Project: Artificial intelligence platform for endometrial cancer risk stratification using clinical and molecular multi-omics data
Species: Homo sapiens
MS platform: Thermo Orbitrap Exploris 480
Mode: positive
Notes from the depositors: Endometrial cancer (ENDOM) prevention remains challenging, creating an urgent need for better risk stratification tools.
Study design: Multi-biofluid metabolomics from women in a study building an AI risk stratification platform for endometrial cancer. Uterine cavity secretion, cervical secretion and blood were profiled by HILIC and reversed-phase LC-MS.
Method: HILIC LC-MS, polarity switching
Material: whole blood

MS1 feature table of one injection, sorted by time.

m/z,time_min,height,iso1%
398.033,5.33,1.2e6,-
523.048,5.34,2.3e6,20
121.065,5.35,1.9e6,12
148.047,5.35,1.8e6,-
205.068,5.35,1.4e6,-
204.063,5.35,9.8e5,-
217.118,5.35,9.3e5,-
92.058,5.35,7.5e5,-
184.085,5.35,6.5e5,-
366.116,5.35,5.7e5,-
827.391,5.35,5.6e5,-
109.065,5.35,5.6e5,-
239.106,5.37,5.6e6,9
246.145,5.37,2.3e6,12
268.127,5.37,1.2e6,-
420.015,5.37,8.4e5,-
80.050,5.37,7.1e5,-
73.078,5.37,6.1e5,-
180.049,5.38,1.8e6,-
795.059,5.38,1.7e6,25
186.087,5.38,1.4e6,-
592.369,5.38,1.3e6,26
226.069,5.38,8.6e5,-
172.072,5.38,5.8e5,-
407.076,5.38,5.1e5,-
173.092,5.39,1.7e6,-
182.048,5.39,1.6e6,-
307.065,5.39,1.4e6,-
200.035,5.39,1.1e6,-
100.076,5.39,7.8e5,-
202.082,5.39,7.5e5,-
162.076,5.39,7.4e5,-
145.097,5.39,7.3e5,-
219.027,5.39,6.5e5,-
244.079,5.40,1.3e6,-
323.039,5.40,8.5e5,-
817.041,5.40,6.5e5,-
239.114,5.41,2.3e6,15
263.074,5.41,1.7e6,-
518.322,5.41,1.5e6,33
